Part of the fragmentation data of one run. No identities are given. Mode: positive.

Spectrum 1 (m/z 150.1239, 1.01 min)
**33-100%** 134.0961 / 135.1037
**8-33%** 103.0552 / 107.0696 / 116.9313 / 120.0814 / 122.1131 / 133.0882 / 136.1068 / 137.1061
**0-8%** 91.0556 / 115.0552 / 119.0666 / 120.9394 / 121.0839 / 134.8319

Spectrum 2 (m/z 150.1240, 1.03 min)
**33-100%** 134.0970 / 135.1050
**8-33%** 106.0691 / 107.0759 / 108.0770 / 115.0531 / 116.9302 / 117.0619 / 118.0765 / 120.0815 / 121.0861 / 122.0978 / 129.9046 / 136.1056

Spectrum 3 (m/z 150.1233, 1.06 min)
**33-100%** 134.0971 / 135.1033
**8-33%** 88.0163 / 96.0739 / 108.0769 / 115.0573 / 116.9337 / 117.0620 / 120.0791 / 134.1326 / 134.9428 / 135.0793 / 136.1090 / 137.1154 / 148.1176
**0-8%** 106.0035 / 107.0737 / 120.9394

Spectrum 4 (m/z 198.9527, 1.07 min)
**33-100%** 122.9483 / 138.9526 / 156.9635 / 158.9703 / 174.9716
**8-33%** 97.9676 / 108.0480 / 108.9705 / 110.9741 / 113.9584 / 116.9326 / 120.9514 / 134.9414 / 136.9384 / 139.9521 / 140.9584 / 141.9605 / 142.9825 / 150.9504 / 151.9561 / 152.9153 / 159.9719 / 168.9292 / 173.9190 / 176.9820 / 178.9335 / 192.9837 / 194.9100

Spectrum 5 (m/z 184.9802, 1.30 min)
**33-100%** 97.9675 / 101.9488 / 106.9632 / 115.9685 / 116.9691 / 124.9732 / 126.9651 / 133.9784
**8-33%** 68.0979 / 100.9307 / 113.9636 / 114.9357 / 114.9570 / 117.9806 / 118.9450 / 118.9646 / 120.9306 / 125.0579 / 127.9769 / 129.9727 / 138.9627 / 142.9796 / 147.9602 / 148.9514 / 160.0475 / 170.9711 / 176.9804 / 181.9544

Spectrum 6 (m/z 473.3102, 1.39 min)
**33-100%** 129.0508 / 133.0469 / 149.0394 / 171.0101 / 200.0637 / 201.0653 / 207.0696 / 223.0640 / 225.0632 / 249.9366 / 268.8838 / 269.1025 / 326.8705 / 328.3943 / 351.9039 / 385.8565 / 386.8344 / 390.8215 / 394.8607 / 396.7613 / 403.8369 / 406.8701 / 412.7643 / 423.8517 / 464.8015
**8-33%** 337.2056 / 338.2041 / 453.7976

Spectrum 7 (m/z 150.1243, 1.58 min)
**33-100%** 135.1047
**8-33%** 116.9328 / 120.0824 / 134.0955 / 136.1060 / 137.1108 / 150.1279
**0-8%** 104.0496 / 121.0904 / 132.0800 / 134.1557 / 135.9713 / 140.8719

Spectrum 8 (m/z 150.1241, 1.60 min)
**33-100%** 120.0819 / 134.0952 / 135.1032
**8-33%** 93.0683 / 95.0719 / 100.9507 / 104.0171 / 106.0670 / 115.0509 / 117.0706 / 119.0709 / 120.9371 / 122.0208 / 122.0977 / 125.9921 / 136.1047 / 138.0936

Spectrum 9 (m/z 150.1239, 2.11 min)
**33-100%** 134.0980 / 135.1038 / 136.1085
**8-33%** 90.9057 / 97.9597 / 116.9358 / 120.0829 / 122.0196 / 132.0799 / 134.9428 / 138.0887

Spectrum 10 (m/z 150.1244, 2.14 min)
**33-100%** 134.0954 / 135.1048 / 150.1255
**8-33%** 94.0634 / 115.0573 / 116.9398 / 120.0813 / 121.0849 / 122.0955 / 136.1067
**0-8%** 90.9056 / 104.0637 / 106.0670

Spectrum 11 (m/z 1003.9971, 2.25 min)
**33-100%** 943.9939
**8-33%** 132.9895 / 671.7016 / 774.6668 / 847.6948 / 853.7607 / 874.6704 / 943.6370 / 944.9213 / 945.0159 / 946.0004 / 946.6840 / 950.1346
**0-8%** 838.5989 / 946.9841 / 948.8467 / 955.9590

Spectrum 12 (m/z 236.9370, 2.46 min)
**33-100%** 200.9232
**8-33%** 95.0855 / 108.9601 / 113.9690 / 116.9307 / 118.9146 / 133.9344 / 134.9059 / 150.9137 / 152.9375 / 161.9616 / 166.9022 / 168.9292 / 182.9174 / 184.9086 / 185.9330 / 189.9299 / 198.9175 / 199.9265 / 203.9366 / 204.9411 / 204.9782 / 216.9178 / 216.9383 / 218.9391 / 219.9503 / 220.9313 / 234.9514

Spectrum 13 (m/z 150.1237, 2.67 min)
**33-100%** 134.0967 / 135.1037
**8-33%** 107.0717 / 108.0749 / 115.0552 / 116.9329 / 120.0769 / 121.0865 / 122.0538 / 135.9945 / 136.1085 / 136.9408
**0-8%** 121.0620 / 121.1584 / 132.0799

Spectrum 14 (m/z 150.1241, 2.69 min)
**33-100%** 134.0957 / 135.1041
**8-33%** 93.0548 / 103.0511 / 105.0691 / 106.0629 / 107.0716 / 120.0794 / 121.0863 / 136.1084 / 136.1291 / 150.1265
**0-8%** 108.9954 / 116.9328 / 116.9909 / 137.1690 / 138.0001

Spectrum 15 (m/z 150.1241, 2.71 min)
**33-100%** 134.0954 / 135.1048
**8-33%** 120.0829 / 136.1073
**0-8%** 104.0089 / 106.0649 / 110.9761 / 115.0551 / 116.9305 / 117.1567 / 133.0146 / 134.9420 / 136.9243

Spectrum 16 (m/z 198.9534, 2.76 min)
**33-100%** 138.9516 / 140.9605 / 156.9628 / 158.9697 / 174.9728 / 176.9803
**8-33%** 114.9464 / 116.9292 / 117.9357 / 120.9530 / 121.0620 / 121.9680 / 128.0197 / 131.9724 / 134.9475 / 142.9558 / 151.9546 / 154.0692 / 157.9610 / 162.9103 / 168.9344 / 168.9654 / 170.9602 / 175.9722 / 177.9764 / 180.9652 / 192.9865 / 194.9937

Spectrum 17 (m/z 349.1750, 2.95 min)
**33-100%** 133.0377 / 149.0978 / 160.9905 / 191.9622 / 194.9072 / 203.9736 / 215.8814 / 220.1274 / 221.7514 / 229.0145 / 238.9135 / 261.9680 / 263.8817 / 267.1667 / 269.9226 / 282.1928 / 284.8972 / 291.2237 / 291.8931 / 306.8886 / 337.8857
**8-33%** 240.0284

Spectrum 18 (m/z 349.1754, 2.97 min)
**33-100%** 115.0830 / 131.0049 / 153.0508 / 156.9781 / 163.0806 / 171.0258 / 174.8995 / 176.9638 / 182.9976 / 183.9088 / 184.8844 / 187.0256 / 194.9212 / 196.8962 / 199.0356 / 203.9652 / 209.0846 / 231.1853 / 247.9899 / 256.9194 / 259.8947 / 261.9126 / 272.8604 / 273.1530 / 284.8672 / 289.9618 / 291.1627 / 310.7744

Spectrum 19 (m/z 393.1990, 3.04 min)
**33-100%** 129.0509 / 149.0241 / 149.0444 / 159.0797 / 176.8790 / 220.9639 / 239.0859 / 241.0749 / 262.8773 / 269.0047 / 271.1240 / 273.8870 / 277.8701 / 278.8929 / 283.9173 / 291.8899 / 298.8743 / 298.9190 / 304.8943 / 308.1766 / 314.2222 / 314.8504 / 314.9034 / 323.2503 / 325.2069 / 345.1939 / 346.9525 / 370.8644

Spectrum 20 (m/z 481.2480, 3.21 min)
**33-100%** 209.0673 / 215.0693 / 255.0788 / 323.1429 / 324.1024 / 329.0259 / 330.8297 / 333.9429 / 344.2147 / 344.8907 / 355.4297 / 362.8633 / 366.8739 / 370.4506 / 370.8912 / 373.3444 / 374.1528 / 386.8972 / 389.8937 / 392.2551 / 394.9044 / 399.2350 / 412.3763 / 413.1567 / 444.8083 / 452.1543 / 464.4370 / 468.9298

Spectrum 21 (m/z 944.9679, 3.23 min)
**33-100%** 299.1426 / 573.0276 / 672.2383 / 676.8954 / 690.3673 / 712.7540 / 725.7021 / 731.1648 / 754.8105 / 770.7447 / 779.7603 / 790.0082 / 801.5057 / 830.6360 / 833.4777 / 901.9791 / 940.9797
**8-33%** 615.8069 / 753.7993 / 785.7236 / 927.1059 / 929.2402 / 935.0368

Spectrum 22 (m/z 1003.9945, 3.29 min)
**33-100%** 943.9920
**8-33%** 267.1180 / 383.2923 / 503.8752 / 698.4698 / 797.6845 / 816.2787 / 825.7505 / 829.9248 / 829.9764 / 850.1245 / 850.5829 / 902.6904 / 920.7841 / 921.9984 / 944.9918 / 946.0135 / 946.9963 / 949.5213
**0-8%** 381.1873 / 693.0261 / 815.1760 / 934.9575 / 944.7317 / 947.0882

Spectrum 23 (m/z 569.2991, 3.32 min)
**33-100%** 117.9595 / 123.0850 / 125.0958 / 260.9416 / 267.0855 / 267.1701 / 322.1098 / 325.1315 / 328.3836 / 352.8754 / 361.8178 / 363.4246 / 375.8481 / 387.9392 / 389.8937 / 401.8637 / 407.9106 / 419.8583 / 422.0060 / 457.8172 / 469.7792 / 471.0742 / 472.8468 / 489.0297 / 519.4872 / 564.8156 / 567.2350 / 567.5764

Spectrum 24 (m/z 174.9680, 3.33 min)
**33-100%** 138.9540 / 156.9629 / 158.9692
**8-33%** 88.9523 / 104.9448 / 120.9475 / 122.9469 / 134.9429 / 135.9412 / 139.9522 / 140.9570 / 145.0719 / 145.9506 / 150.9529 / 150.9993 / 152.9523 / 157.9671 / 174.9706
**0-8%** 104.9998 / 115.9664

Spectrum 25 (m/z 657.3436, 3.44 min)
**33-100%** 107.9673 / 267.0888 / 270.1385 / 286.1651 / 377.1147 / 413.1526 / 420.3356 / 458.8312 / 465.8062 / 528.2969 / 532.8995 / 533.7406 / 540.8077 / 541.3123 / 565.8992 / 615.9009 / 615.9601
**8-33%** 185.1902 / 653.5618

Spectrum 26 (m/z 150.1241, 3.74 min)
**33-100%** 134.0959 / 135.1042
**8-33%** 120.0818 / 136.1077
**0-8%** 92.0611 / 93.0491 / 100.9487 / 103.0551 / 104.0110 / 106.0639 / 107.0848 / 108.0748 / 108.9123 / 108.9871 / 116.9306 / 118.0632 / 121.0804 / 132.0798 / 134.1210 / 140.9592 / 142.9296 / 148.1124

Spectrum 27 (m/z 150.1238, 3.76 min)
**33-100%** 134.0966 / 135.1039
**8-33%** 120.0823 / 136.1069 / 150.1276
**0-8%** 91.0500 / 93.0588 / 94.0668 / 98.9729 / 107.0720 / 108.0772 / 109.0994 / 121.0876 / 122.1000 / 132.0777 / 133.0883 / 137.0014 / 137.1092 / 137.1761 / 140.9543

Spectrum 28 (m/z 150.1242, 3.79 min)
**33-100%** 134.0967 / 135.1044
**8-33%** 120.0816 / 136.1056
**0-8%** 94.0664 / 105.0713 / 106.0653 / 107.0765 / 108.0563 / 108.0791 / 116.9286 / 117.0578 / 121.0861 / 122.0948 / 123.0100 / 131.0824 / 132.0800 / 134.9429 / 136.0642 / 136.9385 / 140.9570

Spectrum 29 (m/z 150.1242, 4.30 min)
**33-100%** 134.0959 / 135.1044
**8-33%** 120.0799 / 136.1069
**0-8%** 89.0349 / 90.9759 / 92.0592 / 93.0703 / 94.0694 / 104.0090 / 105.0569 / 106.0650 / 107.0759 / 116.9301 / 118.0633 / 121.0834 / 133.0868 / 137.1178 / 140.0982 / 148.1128

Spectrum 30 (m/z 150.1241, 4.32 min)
**33-100%** 134.0962 / 135.1046
**8-33%** 120.0821 / 136.1089
**0-8%** 91.0519 / 92.0478 / 97.9932 / 104.0476 / 105.0610 / 106.0639 / 110.0598 / 116.9350 / 118.0611 / 120.1200 / 121.0866 / 132.0753 / 134.9406 / 136.1431 / 137.1062

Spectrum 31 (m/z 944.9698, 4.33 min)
**33-100%** 134.9984 / 158.9642 / 415.2385 / 523.2179 / 536.7426 / 707.2866 / 717.9065 / 725.8738 / 809.7587 / 825.8079 / 827.6791 / 929.3919 / 932.8960
**8-33%** 638.8400 / 803.8176 / 848.8369

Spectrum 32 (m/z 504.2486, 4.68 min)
**33-100%** 145.0120 / 149.0978 / 213.0486 / 219.0923 / 224.1258 / 238.1114 / 248.0651 / 249.1445 / 261.1506 / 271.2027 / 296.8443 / 305.1272 / 314.1975 / 319.2445 / 345.2346 / 361.0989 / 367.2171 / 378.0660 / 386.3181 / 392.2118 / 411.2294 / 455.5292 / 456.7703 / 468.2449 / 486.2472 / 488.2396 / 495.2505 / 502.2168

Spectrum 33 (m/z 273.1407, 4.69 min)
**33-100%** 107.0854 / 113.9861 / 235.1292 / 244.1317 / 253.1357
**8-33%** 161.1302 / 186.0932 / 197.1076 / 217.1084 / 222.1368 / 231.1409

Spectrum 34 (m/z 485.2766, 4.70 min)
**33-100%** 412.2841 / 413.2849 / 430.2964
**8-33%** 149.1319 / 158.0882 / 159.1224 / 170.0927 / 205.0866 / 209.1389 / 227.1433 / 302.1830 / 319.2427 / 337.2532 / 338.2538 / 381.2382 / 394.2681 / 414.2933 / 431.2995 / 432.2876 / 448.3070 / 450.3070 / 466.3262 / 468.7059 / 476.2787 / 485.2694
**0-8%** 166.0960 / 207.0980 / 296.1453

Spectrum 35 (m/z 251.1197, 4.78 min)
**33-100%** 121.0288 / 149.0600
**8-33%** 46.9226 / 97.9912 / 115.9608 / 120.0807 / 121.0028 / 122.0317 / 125.9832 / 127.0039 / 149.1002 / 150.0633 / 152.9497 / 153.0260 / 155.1060 / 157.1027 / 158.9691 / 164.9206 / 167.9167 / 168.9292 / 183.0594 / 192.9588 / 194.9100 / 199.9264 / 203.9337 / 205.1213 / 206.1052 / 216.9324

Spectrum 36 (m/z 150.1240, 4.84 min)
**33-100%** 134.0971 / 135.1051
**8-33%** 120.0805 / 136.1074 / 150.1275
**0-8%** 91.0747 / 93.0689 / 104.0455 / 105.0508 / 106.0662 / 107.0739 / 107.9301 / 109.0641 / 116.9329 / 117.0546 / 119.0688 / 121.0858 / 122.0966 / 133.0813 / 136.1710 / 137.1080

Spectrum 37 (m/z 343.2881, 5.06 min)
**33-100%** 240.2331 / 241.2372
**8-33%** 99.0818 / 110.1037 / 139.0049 / 143.9785 / 183.1763 / 189.1709 / 203.9168 / 216.9061 / 216.9413 / 217.0908 / 219.0186 / 225.8931 / 242.9448 / 249.1068 / 254.8691 / 258.8497 / 259.2661 / 260.0614 / 269.1026 / 271.1240 / 298.8983 / 299.0669 / 305.1445 / 308.9177 / 318.9352 / 326.1335

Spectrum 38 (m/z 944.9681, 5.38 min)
**33-100%** 135.0532 / 213.0224 / 309.2011 / 447.1787 / 548.8862 / 590.2922 / 609.3299 / 712.8605 / 819.0961 / 942.4519 / 944.9811
**8-33%** 438.9931 / 455.2616 / 598.3120 / 728.6649 / 731.2242 / 736.7022 / 746.0388 / 752.5925 / 767.6320 / 774.1079 / 863.8861

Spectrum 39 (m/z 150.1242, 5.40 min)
**33-100%** 134.0966 / 135.1040
**8-33%** 120.0799 / 136.1086 / 150.1259
**0-8%** 84.0640 / 91.0516 / 93.0730 / 104.0130 / 104.0496 / 108.0805 / 117.0689 / 118.0784 / 121.0838 / 122.0953 / 131.0754 / 148.1225

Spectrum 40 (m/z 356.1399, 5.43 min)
**33-100%** 194.0947 / 275.1220 / 293.0548
**8-33%** 97.0634 / 112.9896 / 118.0265 / 124.9933 / 137.0153 / 149.1293 / 152.9867 / 156.0394 / 158.0346 / 158.9957 / 161.0309 / 161.1319 / 169.0948 / 195.1101 / 203.1019 / 219.0490 / 228.0548 / 231.0247 / 237.0582 / 276.1306 / 302.1273 / 313.1646 / 315.1646 / 321.2067 / 347.1637

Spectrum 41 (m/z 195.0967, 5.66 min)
**33-100%** 121.0285
**8-33%** 95.0492 / 96.0623 / 115.9964 / 116.9286 / 120.9416 / 122.0283 / 134.9429 / 138.9514 / 139.0361 / 149.0602 / 153.0852 / 156.9638 / 158.9717 / 172.9650
**0-8%** 126.1061 / 135.0516 / 174.9705

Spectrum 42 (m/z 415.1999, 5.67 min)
**33-100%** 119.0850
**8-33%** 107.0851 / 135.0821
**0-8%** 103.0613 / 105.0651 / 111.0446 / 111.1209 / 117.0663 / 118.0763 / 120.0914 / 127.1161 / 129.0531 / 133.0637 / 148.1201 / 180.0881 / 190.0204 / 190.1411 / 198.0822 / 203.1360 / 214.0926 / 293.9061 / 294.8657 / 294.9442 / 311.1428 / 311.8875 / 324.8911 / 349.2434 / 366.8853

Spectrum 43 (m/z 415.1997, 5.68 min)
**33-100%** 119.0847
**8-33%** 107.0837 / 120.0910 / 133.0653 / 135.0813
**0-8%** 91.0529 / 103.0542 / 104.0659 / 105.0650 / 107.9674 / 111.0434 / 131.0824 / 136.0878 / 137.0573 / 188.9193 / 196.0148 / 222.9030 / 235.0840 / 257.8805 / 301.1188 / 302.0550 / 317.8487 / 327.2235 / 327.8827 / 353.0251 / 355.1785 / 395.8662 / 413.2944

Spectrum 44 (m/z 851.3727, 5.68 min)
**33-100%** 437.1936 / 438.2000
**8-33%** 437.3061 / 439.1982
**0-8%** 193.0835 / 392.2435 / 393.2769 / 436.2372 / 437.4435 / 438.0472 / 439.2393 / 441.8877 / 445.8122 / 454.1881 / 459.9533 / 495.1754 / 562.7697 / 613.2419 / 618.9919 / 634.8427 / 662.6908 / 662.8291 / 691.0268 / 705.7635 / 708.9447 / 710.7581 / 720.6985 / 807.9989

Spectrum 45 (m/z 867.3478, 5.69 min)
**33-100%** 453.1674
**8-33%** 207.1352 / 251.1213 / 269.0962 / 302.1276 / 406.1602 / 424.7909 / 437.1936 / 438.1764 / 451.2789 / 452.2942 / 453.0860 / 453.3571 / 454.1703 / 455.1650 / 456.1624 / 472.8990 / 574.7539 / 613.7250 / 652.6822 / 693.7604 / 766.9651 / 772.8683 / 773.3996 / 783.7506
**0-8%** 412.1502 / 501.1453 / 654.7786

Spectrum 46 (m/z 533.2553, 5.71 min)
**33-100%** 135.0494 / 171.0077 / 194.9353 / 203.0596 / 209.0732 / 211.1214 / 253.7617 / 259.0741 / 276.1479 / 307.1959 / 314.9637 / 319.1559 / 326.1122 / 337.1659 / 338.1021 / 341.4072 / 358.8299 / 387.2108 / 391.1841 / 401.3138 / 416.8383 / 418.7828 / 419.2024 / 431.2181 / 449.5052 / 458.0050 / 473.9081 / 513.0440

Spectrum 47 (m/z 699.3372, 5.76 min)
**33-100%** 131.0868 / 145.1006 / 147.1165 / 159.1172 / 163.0652 / 173.1351 / 181.0856 / 181.1232 / 183.0648 / 187.1507 / 239.1289 / 255.2027 / 267.2075 / 285.2167 / 286.2222 / 289.1387 / 303.2319 / 338.1748 / 339.2296 / 358.1474 / 381.1057 / 409.8300 / 437.9427 / 482.8481 / 537.2866 / 555.7894 / 609.9487 / 617.3683

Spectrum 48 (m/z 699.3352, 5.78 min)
**33-100%** 109.0995 / 147.1191 / 163.0629 / 185.0928 / 187.0339 / 209.0847 / 215.1045 / 243.2056 / 295.1017 / 313.1402 / 322.0708 / 350.8932 / 377.0144 / 377.2541 / 401.1303 / 453.9041 / 501.2167 / 533.2607 / 533.5801 / 560.7038 / 569.7836 / 571.2050 / 611.1246 / 633.1741 / 634.2361 / 635.2089 / 697.3588 / 697.4295

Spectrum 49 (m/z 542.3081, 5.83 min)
**33-100%** 184.0750
**8-33%** 104.1065 / 107.9694 / 121.0620 / 151.9914 / 163.1491 / 185.0818 / 195.1379 / 209.1190 / 219.1512 / 237.1511 / 239.1166 / 241.0439 / 306.0908 / 311.1428 / 320.9785 / 367.1407 / 379.8519 / 395.4874 / 442.9842 / 451.4877 / 455.9199 / 460.4995 / 461.4566 / 475.8114 / 480.4416 / 481.2358 / 498.4620

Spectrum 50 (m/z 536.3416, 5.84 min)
**33-100%** 104.1053 / 132.1011
**8-33%** 105.0651 / 133.1095 / 141.9891 / 170.0512 / 177.0909 / 184.9926 / 196.1040 / 220.1099 / 235.1175 / 253.1437 / 281.1376 / 299.2288 / 335.1443 / 370.0984 / 371.9615 / 400.8512 / 403.8492 / 416.4116 / 429.2200 / 436.8651 / 458.0645 / 470.0555 / 475.2996 / 533.2645 / 533.3091 / 534.2729

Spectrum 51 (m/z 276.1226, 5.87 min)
**33-100%** 131.0019 / 134.9416 / 195.1021
**8-33%** 97.0285 / 99.9884 / 105.0701 / 119.0843 / 127.0422 / 134.9962 / 156.0350 / 157.0993 / 158.9958 / 161.0715 / 162.9354 / 172.0947 / 177.0075 / 178.0855 / 181.0296 / 192.9381 / 210.9276 / 212.9235 / 215.0170 / 215.0578 / 216.9737 / 217.1878 / 231.9364 / 235.0291 / 265.1476

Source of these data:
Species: Acropora yongei
MS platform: maXis
Extract: 70% methanol
Method: C18 UPLC, positive ESI, maXis Q-TOF
Material: coral tissue extract
Data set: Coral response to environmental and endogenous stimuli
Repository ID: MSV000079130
